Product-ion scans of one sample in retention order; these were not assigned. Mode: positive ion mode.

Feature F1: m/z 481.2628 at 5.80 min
strong (>30%): 481.265
medium (5-30%): 83.058 110.980 130.087 158.091 161.089 197.063 218.121 277.141 282.149

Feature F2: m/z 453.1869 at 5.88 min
strong (>30%): 130.065 157.077 161.097 175.086 453.189
medium (5-30%): 132.044 158.061 159.059 162.103 249.106

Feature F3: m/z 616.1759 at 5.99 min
strong (>30%): 616.177
medium (5-30%): 437.190 438.194 557.163 558.166 613.349 614.187 614.349
weak (<5%): 204.124 498.150

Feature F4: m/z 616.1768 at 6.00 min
strong (>30%): 557.164 616.176
medium (5-30%): 142.946 558.163 559.165 613.347 614.182
weak (<5%): 437.199 438.194 500.673

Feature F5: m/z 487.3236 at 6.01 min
strong (>30%): 487.324
medium (5-30%): 110.982 120.081 149.092 157.025 172.098 212.089 348.193 355.168 445.272

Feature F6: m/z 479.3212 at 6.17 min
strong (>30%): 81.037 106.069 110.075 138.135 145.049 172.099 192.108 225.223 286.129 369.263

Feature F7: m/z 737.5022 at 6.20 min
strong (>30%): 737.501
medium (5-30%): 148.113 213.130 229.152 326.203 437.191 438.161 440.204 541.051
weak (<5%): 491.244

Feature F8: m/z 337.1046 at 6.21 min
strong (>30%): 337.102
medium (5-30%): 126.045 136.060 156.105 174.985 185.052 239.140 269.127 332.213 335.222

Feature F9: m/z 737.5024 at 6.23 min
strong (>30%): 737.504
medium (5-30%): 203.156 314.169 418.201 437.197 438.200 488.165 553.177 591.525 667.396

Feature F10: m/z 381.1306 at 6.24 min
strong (>30%): 381.130
medium (5-30%): 84.045 84.082 129.102 137.094 159.099 179.031 195.095 219.176 281.147

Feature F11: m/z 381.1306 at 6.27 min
strong (>30%): 381.129
medium (5-30%): 84.078 105.037 111.047 129.101 130.086 245.029 259.138 305.971 335.154

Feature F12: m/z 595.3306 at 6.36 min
strong (>30%): 317.144 335.154 353.162 595.331
medium (5-30%): 323.158 335.217 336.157 354.171 478.738 539.275

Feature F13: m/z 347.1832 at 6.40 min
strong (>30%): 347.182
medium (5-30%): 107.105 119.089 136.959 155.093 176.123 207.068 208.957 291.124 318.864

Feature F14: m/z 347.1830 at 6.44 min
strong (>30%): 347.184
medium (5-30%): 95.086 159.117 171.123 177.132 193.132 232.138 254.786 291.116 327.671

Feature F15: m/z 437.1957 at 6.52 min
strong (>30%): 130.086 158.096 175.118 311.321 315.080 361.200 380.318 437.190
medium (5-30%): 97.062 357.100

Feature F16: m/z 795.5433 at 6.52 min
strong (>30%): 795.544
medium (5-30%): 215.131 299.273 423.197 450.256 515.235 517.243 595.147 642.113 643.383

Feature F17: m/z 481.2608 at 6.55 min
strong (>30%): 481.261
medium (5-30%): 139.065 161.104 172.097 187.116 254.096 261.110 283.171 324.018 328.005

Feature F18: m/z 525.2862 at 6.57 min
strong (>30%): 525.288
medium (5-30%): 123.085 159.102 172.096 211.098 221.067 246.119 345.197 353.125 472.837

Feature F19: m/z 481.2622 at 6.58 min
strong (>30%): 481.262
medium (5-30%): 99.084 132.083 135.042 254.095 261.075 341.913 374.038 420.053 479.198

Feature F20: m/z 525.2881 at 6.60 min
strong (>30%): 525.289
medium (5-30%): 130.067 172.093 193.082 257.032 273.125 418.197 444.182 465.245 523.276

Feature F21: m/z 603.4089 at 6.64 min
strong (>30%): 603.409
weak (<5%): 132.999 234.028 248.144 310.269 331.062 364.182 444.035 547.321 595.603

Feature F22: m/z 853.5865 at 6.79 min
strong (>30%): 853.590
medium (5-30%): 299.259 300.257
weak (<5%): 230.113 238.112 301.269 376.218 536.991 660.329 838.397

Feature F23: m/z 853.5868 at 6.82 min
strong (>30%): 853.588
medium (5-30%): 299.258 300.260 303.158 335.078 438.221 465.108 507.257 595.138 787.602

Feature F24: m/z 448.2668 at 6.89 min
strong (>30%): 448.268
medium (5-30%): 105.037 133.066 172.099 190.131 276.119 277.123 336.141 388.245 389.245

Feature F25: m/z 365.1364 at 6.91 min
strong (>30%): 365.135
medium (5-30%): 87.058 114.969 177.013 180.068 236.133 254.147 342.266 363.167 363.247

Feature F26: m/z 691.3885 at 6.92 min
strong (>30%): 691.389
medium (5-30%): 347.094 349.229 365.141 421.228 529.336 530.328
weak (<5%): 388.195 483.286 525.245

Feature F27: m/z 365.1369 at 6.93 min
strong (>30%): 365.137
medium (5-30%): 84.045 101.952 105.036 107.087 133.035 161.991 163.111 208.131 363.247

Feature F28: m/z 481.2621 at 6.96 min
strong (>30%): 481.262
medium (5-30%): 93.070 110.071 193.215 229.071 267.138 291.213 329.072 478.269 479.271

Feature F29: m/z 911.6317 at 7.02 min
strong (>30%): 911.632
weak (<5%): 335.297 470.254 482.714 514.292 583.658 587.381 601.002 626.321 881.521

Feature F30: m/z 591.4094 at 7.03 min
strong (>30%): 591.409
medium (5-30%): 136.063 141.054 171.154 241.149 258.033 277.153 289.147 352.149 365.140

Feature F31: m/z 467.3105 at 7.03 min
strong (>30%): 467.310
medium (5-30%): 183.065 186.141 193.138 197.080 214.974 223.141 238.091 335.138 449.313

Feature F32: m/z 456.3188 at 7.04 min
strong (>30%): 117.090 133.087 172.101 175.133 252.175 371.241 389.250 447.294 448.293 451.903

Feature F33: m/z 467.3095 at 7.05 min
strong (>30%): 467.312
medium (5-30%): 109.027 111.119 140.073 172.097 197.002 249.145 269.092 311.093 390.262

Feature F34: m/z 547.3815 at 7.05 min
strong (>30%): 547.382
medium (5-30%): 79.878 172.098 187.848 232.911 236.013 545.282 545.360
weak (<5%): 265.151 491.303

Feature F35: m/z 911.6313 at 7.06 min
strong (>30%): 911.632
weak (<5%): 117.083 137.062 158.088 251.188 309.112 327.232 386.243 585.239 589.223

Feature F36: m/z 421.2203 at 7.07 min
strong (>30%): 421.220
medium (5-30%): 93.087 105.070 121.100 150.133 182.109 199.064 251.094 274.081 286.857

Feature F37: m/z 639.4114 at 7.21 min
strong (>30%): 639.409
medium (5-30%): 301.145 361.281
weak (<5%): 158.084 227.955 315.202 329.224 337.120 371.162 406.256

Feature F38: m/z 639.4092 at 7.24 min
strong (>30%): 639.408
medium (5-30%): 199.213 301.148 341.211 363.194 363.288 384.180 406.252 433.225 637.332

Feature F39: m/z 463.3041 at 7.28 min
strong (>30%): 463.306
medium (5-30%): 156.077
weak (<5%): 112.052 142.067 157.085 185.112 199.094 215.085 377.207 460.271

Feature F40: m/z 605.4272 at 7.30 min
strong (>30%): 605.425
medium (5-30%): 164.919 327.230 328.238
weak (<5%): 144.065 261.133 293.116 295.130 346.938 507.334

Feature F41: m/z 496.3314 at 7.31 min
strong (>30%): 496.332
medium (5-30%): 327.293 389.253
weak (<5%): 203.116 301.145 313.204 387.231 399.120 479.245 487.324

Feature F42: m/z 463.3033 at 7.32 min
strong (>30%): 463.304
medium (5-30%): 127.042 243.118 337.166 338.164
weak (<5%): 132.045 139.073 146.055 171.097 233.107

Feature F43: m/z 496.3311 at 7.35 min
strong (>30%): 496.330
medium (5-30%): 88.050 133.096 172.097 193.129 223.135 281.162 301.154 322.159 389.248

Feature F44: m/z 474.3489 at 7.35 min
strong (>30%): 474.351
medium (5-30%): 98.991 108.089 109.102 131.089 175.046 304.153 337.218 348.161 393.205

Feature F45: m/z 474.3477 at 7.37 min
strong (>30%): 173.136 474.348
medium (5-30%): 115.078 160.130 174.142 185.127 236.165 299.717 414.272 416.279

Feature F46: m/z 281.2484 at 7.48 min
strong (>30%): 149.024
medium (5-30%): 93.067 95.086 108.963 121.033 137.132 138.106 149.056 150.029 178.085

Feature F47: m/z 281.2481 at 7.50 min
strong (>30%): 149.025
medium (5-30%): 77.039 83.086 121.030 150.026 165.077 184.885 198.949 206.180 269.086

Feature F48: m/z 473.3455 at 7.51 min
strong (>30%): 473.349
medium (5-30%): 87.046 109.042 116.074 137.143 140.073 225.065 300.271 363.192 416.286

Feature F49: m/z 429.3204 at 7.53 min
strong (>30%): 429.320
medium (5-30%): 311.296
weak (<5%): 112.087 120.083 130.085 161.019 183.065 312.295 312.329 373.193

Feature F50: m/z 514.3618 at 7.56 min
strong (>30%): 175.135 389.257 447.294 505.338
medium (5-30%): 117.089 297.239 314.205 331.211 390.257 448.298

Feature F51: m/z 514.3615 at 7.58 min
strong (>30%): 117.092 331.212 389.255 447.292 448.301 505.336
medium (5-30%): 99.080 172.101 175.132 313.200

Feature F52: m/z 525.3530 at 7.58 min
strong (>30%): 525.352
weak (<5%): 172.097 273.172 297.243 298.237 301.140 312.048 389.250 447.287 503.320

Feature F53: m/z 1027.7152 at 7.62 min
strong (>30%): 1027.717
medium (5-30%): 226.959
weak (<5%): 175.136 407.460 420.311 591.649 595.237 610.219 708.437 838.900

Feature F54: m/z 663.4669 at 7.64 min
strong (>30%): 663.469
weak (<5%): 93.045 136.069 202.959 307.082 339.240 347.258 377.246 463.292 602.378

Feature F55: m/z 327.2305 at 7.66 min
strong (>30%): 327.230
medium (5-30%): 121.102 127.119 148.095 151.119 186.221 193.122 258.104 309.179 325.213

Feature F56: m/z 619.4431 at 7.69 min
strong (>30%): 619.443
medium (5-30%): 301.140 415.975 426.218 540.004 541.013 558.303
weak (<5%): 200.137 331.970 477.997

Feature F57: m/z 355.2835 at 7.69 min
strong (>30%): 355.282
medium (5-30%): 98.105 106.047 109.103 136.113 146.107 151.154 155.105 183.079 353.204

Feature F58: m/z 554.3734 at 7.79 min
strong (>30%): 554.375
medium (5-30%): 308.149 340.323 389.255 447.284
weak (<5%): 216.137 229.154 309.152 388.244 529.365

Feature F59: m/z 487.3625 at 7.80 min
strong (>30%): 487.362
medium (5-30%): 148.981 172.098 183.146 193.166 211.099 212.082 311.295 327.247 378.189

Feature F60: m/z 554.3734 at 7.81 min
strong (>30%): 554.373
weak (<5%): 185.139 245.142 255.114 283.266 290.139 313.192 389.250 447.294 505.338

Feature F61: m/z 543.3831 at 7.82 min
strong (>30%): 117.092 313.197 331.211 389.254 390.256 447.291 505.332
medium (5-30%): 172.093 175.134 487.330

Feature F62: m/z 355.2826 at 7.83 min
strong (>30%): 355.282
medium (5-30%): 99.017 99.065 112.971 131.093 137.098 172.105 183.102 287.120 299.195

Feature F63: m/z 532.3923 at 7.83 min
strong (>30%): 87.045 99.082 115.078 117.091 175.132 532.391
medium (5-30%): 79.067 133.093 157.122 177.085

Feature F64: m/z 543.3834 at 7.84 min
strong (>30%): 117.091 313.201 331.211 389.252 447.294 505.334
medium (5-30%): 371.245 390.257 445.268 448.300

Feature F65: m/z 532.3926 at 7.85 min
strong (>30%): 87.046 99.080 108.086 532.389
medium (5-30%): 88.054 115.074 121.064 173.100 193.146 529.328

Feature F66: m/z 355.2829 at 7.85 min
strong (>30%): 355.283
medium (5-30%): 108.085 109.099 111.065 131.062 137.097 177.159 179.035 217.093 247.745

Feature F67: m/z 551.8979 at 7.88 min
strong (>30%): 117.092 216.135 255.158 262.150 288.123 324.152 371.234 389.253 447.289 549.343

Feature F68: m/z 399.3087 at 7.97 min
strong (>30%): 399.310
medium (5-30%): 95.091 151.041 151.107 172.135 186.117 249.045 299.116 312.303 347.169

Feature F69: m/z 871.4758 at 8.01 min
strong (>30%): 274.973 299.259 573.224 574.227 871.476
medium (5-30%): 256.963 300.262 401.218 555.209 575.230

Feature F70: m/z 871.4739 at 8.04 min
strong (>30%): 274.971 299.261 573.223 574.225 871.477
medium (5-30%): 176.993 300.265 401.208 493.259 555.208

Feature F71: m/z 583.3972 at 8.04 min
strong (>30%): 583.396
medium (5-30%): 389.250
weak (<5%): 117.091 207.109 301.133 331.209 371.237 525.295 564.390 581.368

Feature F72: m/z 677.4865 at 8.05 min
strong (>30%): 677.487
medium (5-30%): 158.965 408.207 430.273 436.252 457.301 517.332 597.389 615.410 615.500

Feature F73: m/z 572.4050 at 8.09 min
strong (>30%): 313.201 331.213 389.255 429.285 447.295 505.339 506.342 563.378
medium (5-30%): 117.092 569.316

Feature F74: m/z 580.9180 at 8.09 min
strong (>30%): 133.090 172.099 175.129 211.100 313.202 389.253 445.278 447.294 505.337 579.350

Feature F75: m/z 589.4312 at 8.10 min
strong (>30%): 589.433
weak (<5%): 120.987 166.155 186.109 246.146 325.955 397.090 511.044 525.292 543.104

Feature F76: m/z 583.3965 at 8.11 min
strong (>30%): 583.395
weak (<5%): 121.105 211.097 313.204 379.213 389.254 390.261 447.297 505.338 581.332

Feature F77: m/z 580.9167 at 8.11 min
strong (>30%): 193.091 211.099 254.101 389.255 390.255 447.296 505.338 563.379
medium (5-30%): 175.132 331.209

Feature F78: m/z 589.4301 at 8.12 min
strong (>30%): 589.432
medium (5-30%): 81.073 163.148 193.094 226.160 284.197 313.388 332.208 418.275 586.425

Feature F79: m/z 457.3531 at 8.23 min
strong (>30%): 457.353
medium (5-30%): 105.071 130.083 174.009 184.889 352.142 368.327 369.153 369.281 391.258

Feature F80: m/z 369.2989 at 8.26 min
strong (>30%): 369.299
medium (5-30%): 88.114 121.103 125.981 135.116 149.065 162.144 162.909 267.036 318.295

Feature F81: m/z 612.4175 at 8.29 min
strong (>30%): 612.418
medium (5-30%): 175.134 513.384
weak (<5%): 117.090 210.082 261.132 331.218 390.255 430.034 480.454

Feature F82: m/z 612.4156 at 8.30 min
strong (>30%): 612.417
weak (<5%): 97.100 117.092 389.254 445.278 447.296 448.305 487.324 505.341 513.373

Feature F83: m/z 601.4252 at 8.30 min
strong (>30%): 163.110 267.124 323.187 389.255 415.177 447.295 505.336 563.380
medium (5-30%): 115.075 268.128

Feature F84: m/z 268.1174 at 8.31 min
strong (>30%): 79.967 81.069 87.045 88.076 102.090 109.104 158.155 170.160 186.114 252.276

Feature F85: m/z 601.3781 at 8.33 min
strong (>30%): 149.062 163.113 267.126 313.201 323.186 331.211 389.251 447.296 505.338 563.381

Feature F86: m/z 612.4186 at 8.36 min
strong (>30%): 612.418
weak (<5%): 117.092 255.162 261.129 389.255 447.295 448.301 505.338 506.343 564.385

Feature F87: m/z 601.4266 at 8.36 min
strong (>30%): 117.091 267.126 323.187 331.215 371.240 389.254 447.297 505.343 563.381 564.385

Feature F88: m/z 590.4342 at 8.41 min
strong (>30%): 117.092 172.095 223.099 234.151 262.141 280.156 478.237 479.229 530.349 588.349

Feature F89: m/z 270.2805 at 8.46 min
strong (>30%): 270.281
medium (5-30%): 75.064 87.039 89.081 109.106 116.110 119.086 130.065 145.017 213.164

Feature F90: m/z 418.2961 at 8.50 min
strong (>30%): 306.169 418.296
medium (5-30%): 87.044 90.977 91.058 93.991 173.083 184.888 361.209 373.306

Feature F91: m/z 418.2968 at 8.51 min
strong (>30%): 418.298
medium (5-30%): 90.977 123.049 144.088 184.891 188.103 190.046 235.987 254.147 306.173

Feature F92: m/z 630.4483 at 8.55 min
strong (>30%): 117.092 389.253 447.295 505.338 621.420
medium (5-30%): 331.212 429.288 448.298 563.381 564.385

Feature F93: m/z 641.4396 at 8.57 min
strong (>30%): 641.440
weak (<5%): 117.092 175.135 209.002 331.212 371.246 447.297 505.341 563.382 621.422

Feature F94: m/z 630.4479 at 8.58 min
strong (>30%): 117.092 175.133 186.124 371.242 389.252 447.295 448.299 505.342 563.382 621.428

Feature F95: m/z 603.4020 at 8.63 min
strong (>30%): 521.396 543.380 544.387 603.404
medium (5-30%): 325.212 381.290 409.269 491.271 522.403 601.386

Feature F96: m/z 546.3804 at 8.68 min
strong (>30%): 434.256 546.381
medium (5-30%): 217.127 258.153 377.194 435.259 489.322 490.324 543.389 544.390

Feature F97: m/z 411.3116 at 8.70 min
strong (>30%): 411.309
medium (5-30%): 87.048 155.142 165.124 255.191 275.272 310.212 345.246 391.196 408.288

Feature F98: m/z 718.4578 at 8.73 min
strong (>30%): 718.457
medium (5-30%): 374.159 486.283 519.265 546.308 577.529 598.416 658.432 715.458 716.453

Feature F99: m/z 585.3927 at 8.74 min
strong (>30%): 421.261 422.262 585.394
medium (5-30%): 205.171 271.188 309.134 317.193 361.240 423.264 519.264

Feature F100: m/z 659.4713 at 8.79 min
strong (>30%): 117.094 331.212 389.257 447.298 505.338 519.270 520.273 563.382 621.432 622.430

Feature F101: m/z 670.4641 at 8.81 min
strong (>30%): 670.465
weak (<5%): 315.211 332.193 343.203 361.217 389.259 447.292 505.345 563.388 621.421

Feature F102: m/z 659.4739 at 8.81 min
strong (>30%): 117.092 175.138 313.206 331.213 389.256 447.298 505.341 519.268 563.383 621.430

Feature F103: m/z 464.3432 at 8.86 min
strong (>30%): 191.110 209.121 250.148 251.148 278.142 306.208 464.341
medium (5-30%): 149.097 163.115 190.124

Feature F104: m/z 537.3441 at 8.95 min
strong (>30%): 213.079 236.130 497.281 537.343
medium (5-30%): 193.051 195.066 254.142 441.221 477.321 535.325

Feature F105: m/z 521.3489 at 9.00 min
strong (>30%): 307.113 363.175 461.323 479.276 519.261 521.345
medium (5-30%): 179.072 349.198 409.220 419.232

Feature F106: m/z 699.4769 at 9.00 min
strong (>30%): 699.479
weak (<5%): 99.078 270.146 331.210 447.171 505.352 528.229 622.420 643.441 680.480

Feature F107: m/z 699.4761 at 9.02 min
strong (>30%): 699.476
weak (<5%): 117.091 175.131 184.892 186.121 331.201 389.253 390.249 505.338 623.417

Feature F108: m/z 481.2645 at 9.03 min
strong (>30%): 479.268 481.264
medium (5-30%): 172.094 186.108 198.152 265.228 315.187 437.342 463.272 466.757

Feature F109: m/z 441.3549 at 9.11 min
strong (>30%): 441.355
medium (5-30%): 123.088 125.131 161.142 184.891 305.272 326.021 328.191 439.250 439.493

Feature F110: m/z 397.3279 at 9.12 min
strong (>30%): 397.330
medium (5-30%): 74.936 117.966 136.113 151.148 169.126 175.993 177.058 241.089 355.225

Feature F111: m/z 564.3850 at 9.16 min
strong (>30%): 258.134 370.255 392.239 482.383 504.365 564.385
medium (5-30%): 393.243 452.261 483.386 505.367

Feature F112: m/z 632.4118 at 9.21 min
strong (>30%): 632.414
medium (5-30%): 209.084 216.138 244.134 293.170 308.150 460.266 520.287 572.388 573.391

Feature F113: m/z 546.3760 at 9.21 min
strong (>30%): 183.067 546.376
medium (5-30%): 165.057 432.234 434.250 435.249 489.318 543.423 544.359 544.424

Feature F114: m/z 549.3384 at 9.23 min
strong (>30%): 165.055 183.065 489.315 546.377 547.381 549.339
medium (5-30%): 167.072 185.081 437.215 491.331

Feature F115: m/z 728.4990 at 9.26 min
strong (>30%): 728.497
medium (5-30%): 563.374
weak (<5%): 117.091 211.205 239.208 337.175 505.330 649.473 671.458 672.446

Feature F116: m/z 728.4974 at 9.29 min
strong (>30%): 728.497
weak (<5%): 158.084 215.145 260.164 288.164 306.168 324.182 563.382 620.349 672.448

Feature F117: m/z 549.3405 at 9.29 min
strong (>30%): 137.059 165.055 183.066 317.169 377.193 437.211 489.320 546.376 547.381 549.339

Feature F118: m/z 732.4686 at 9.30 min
strong (>30%): 306.169 728.998 732.465
medium (5-30%): 260.166 560.321 672.447 673.450 729.501 730.001 730.453

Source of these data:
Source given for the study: environmental samples
Mass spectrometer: maXis
Preparation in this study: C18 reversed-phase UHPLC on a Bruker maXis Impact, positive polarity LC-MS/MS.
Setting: cave
Material: bacterial isolate
Title: Cave Bacteria Metabolic Profiling
Accession: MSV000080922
